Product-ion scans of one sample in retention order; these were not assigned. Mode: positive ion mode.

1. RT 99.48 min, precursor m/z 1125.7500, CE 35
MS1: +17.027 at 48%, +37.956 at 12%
[396.0196:29] | [695.2304:80] | [755.3209:100]
[789.7605:57] | [792.3227:26] | [862.6158:22]
[923.5980:67] | [924.9452:21] | [1107.3749:37]

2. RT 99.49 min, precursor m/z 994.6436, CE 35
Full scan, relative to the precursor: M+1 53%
[441.2607:9] | [442.3939:8] | [456.1706:4]
[536.3501:5] | [537.3330:4] | [554.3127:9]
[555.4052:10] | [568.3093:5] | [569.2839:7]
[649.3974:4] | [650.5155:6] | [653.4904:5]
[654.5018:14] | [667.3764:9] | [668.3741:17]
[671.4279:58] | [672.4721:100] | [673.5568:7]
[686.5094:6] | [765.4268:6] | [766.7264:4]
[767.5414:8] | [783.4806:4] | [836.4166:20]
[846.4094:4] | [863.9791:5] | [864.5823:13]
[878.3788:7] | [880.6819:4] | [882.3939:4]
[895.8074:8] | [896.5271:22] | [959.5942:5]
[967.5552:5] | [977.5728:87] | [978.6238:11]

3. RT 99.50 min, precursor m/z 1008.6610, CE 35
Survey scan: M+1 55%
[324.2043:2] | [342.2496:3] | [423.1695:3]
[437.1318:3] | [441.4001:9] | [455.2255:8]
[459.3685:2] | [507.9424:2] | [526.3468:2]
[536.2085:5] | [550.2411:3] | [554.3301:7]
[568.2661:13] | [572.4485:2] | [631.3370:3]
[649.3841:10] | [667.4028:20] | [671.3751:2]
[681.4752:2] | [685.4375:100] | [736.1918:2]
[746.4380:2] | [764.3529:8] | [778.4716:2]
[780.4346:9] | [782.4508:2] | [794.4255:2]
[849.5011:14] | [859.4420:5] | [877.4513:21]
[893.6105:3] | [895.5789:19] | [963.4177:2]
[972.4038:4] | [980.6337:6] | [990.5292:50]

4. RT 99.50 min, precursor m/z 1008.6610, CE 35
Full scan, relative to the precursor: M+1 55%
[342.2388:3] | [395.2082:4] | [423.1611:2]
[437.1498:5] | [441.2751:8] | [455.2597:7]
[508.2896:3] | [536.2972:4] | [550.3401:5]
[554.3486:8] | [568.2614:13] | [569.3085:2]
[570.3865:3] | [631.3439:3] | [649.3876:7]
[665.4822:2] | [667.3542:21] | [668.4709:5]
[685.3982:100] | [686.4540:15] | [764.4765:8]
[780.4742:8] | [781.6111:4] | [782.4166:4]
[849.4202:13] | [850.4888:3] | [859.3724:4]
[877.4447:20] | [878.5377:5] | [893.5403:4]
[894.6316:4] | [895.5223:18] | [896.4901:4]
[980.6003:4] | [990.5596:52] | [991.6321:15]

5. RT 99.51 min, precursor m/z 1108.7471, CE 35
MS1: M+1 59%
[370.0860:22] | [414.3654:8] | [441.2330:40]
[442.2921:8] | [465.1863:13] | [483.1535:46]
[484.1494:15] | [536.2996:13] | [554.1665:13]
[572.4125:11] | [578.2979:25] | [579.2491:8]
[596.3013:87] | [597.3140:41] | [667.4115:26]
[668.3695:13] | [677.4961:18] | [678.4729:10]
[685.4073:12] | [695.3738:77] | [696.6094:26]
[721.5388:7] | [739.4990:43] | [740.6573:20]
[764.3413:16] | [765.3044:8] | [792.4521:22]
[793.5230:15] | [810.4766:9] | [905.4984:9]
[923.5383:31] | [924.5967:24] | [1036.7563:14]
[1037.7456:10] | [1090.6865:94] | [1091.6880:100]

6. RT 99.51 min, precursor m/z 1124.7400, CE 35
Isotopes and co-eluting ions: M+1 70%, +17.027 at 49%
[350.8178:39] | [638.5256:17] | [746.7619:27]
[769.1476:26] | [939.5508:17] | [1106.9165:100]

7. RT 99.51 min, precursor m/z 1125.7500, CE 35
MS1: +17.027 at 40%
[801.8562:100] | [994.5518:74]

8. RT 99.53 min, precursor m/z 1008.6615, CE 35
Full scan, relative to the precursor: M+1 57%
[342.1984:5] | [423.0796:3] | [441.2252:12]
[455.1557:9] | [536.2921:4] | [550.2510:6]
[554.3497:11] | [568.3440:20] | [569.3383:4]
[572.4122:3] | [649.3339:10] | [650.4018:3]
[667.3901:18] | [668.5471:7] | [671.4784:3]
[681.4865:4] | [685.4180:100] | [686.5350:38]
[763.9900:3] | [765.5099:4] | [780.3470:12]
[781.4830:6] | [782.4072:3] | [849.3643:11]
[850.4115:4] | [859.3546:4] | [876.9116:3]
[877.5665:17] | [878.4913:11] | [894.6354:4]
[895.4719:16] | [896.5944:11] | [972.4829:3]
[980.6184:3] | [990.5651:43] | [991.6118:34]

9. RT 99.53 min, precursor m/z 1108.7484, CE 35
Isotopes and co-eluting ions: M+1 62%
[370.1718:24] | [414.3235:6] | [441.2693:34]
[442.3250:6] | [465.0921:14] | [483.1329:37]
[484.3259:12] | [526.4177:5] | [536.3640:6]
[554.3818:12] | [572.3962:6] | [578.3954:16]
[596.2404:78] | [597.2747:20] | [649.4160:6]
[665.5211:5] | [667.3703:26] | [677.3300:15]
[685.4036:10] | [695.3975:78] | [696.3709:22]
[739.3998:40] | [740.4328:9] | [764.4128:8]
[792.3851:22] | [793.5446:7] | [810.3188:7]
[905.5131:12] | [906.6412:5] | [923.5183:31]
[924.6451:17] | [1036.7554:13] | [1037.6514:5]
[1072.8096:11] | [1090.6866:100] | [1091.7043:57]

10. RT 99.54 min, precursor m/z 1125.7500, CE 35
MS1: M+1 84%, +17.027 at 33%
[755.6262:28] | [759.7831:23] | [800.5219:19]
[923.3951:100] | [951.4044:29] | [1106.8647:66]

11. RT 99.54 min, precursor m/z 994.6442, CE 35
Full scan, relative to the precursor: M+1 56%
[441.4084:6] | [442.3330:5] | [455.1725:4]
[509.2971:4] | [537.2563:3] | [540.3818:4]
[551.3267:4] | [554.3066:4] | [555.3391:9]
[568.3401:5] | [569.3838:7] | [650.4739:8]
[653.5051:8] | [654.4584:12] | [667.5215:9]
[668.4557:11] | [671.4176:53] | [672.4547:100]
[673.4081:16] | [765.4298:9] | [767.4835:8]
[835.8810:7] | [836.5533:12] | [863.6631:4]
[864.4658:17] | [865.4849:4] | [878.5034:8]
[880.6451:4] | [882.6664:3] | [895.9501:6]
[896.6140:20] | [897.6112:6] | [959.6377:6]
[967.5962:6] | [977.5614:72] | [978.6077:20]

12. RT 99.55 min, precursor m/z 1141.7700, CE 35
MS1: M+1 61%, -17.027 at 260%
[315.3225:56] | [878.8461:49] | [1011.5054:100]

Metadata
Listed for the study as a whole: food metagenome, blank sample
Acquired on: LTQ-FT (Thermo Fisher Scientific)
Run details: food: Natto; organism: food metagenome
Study: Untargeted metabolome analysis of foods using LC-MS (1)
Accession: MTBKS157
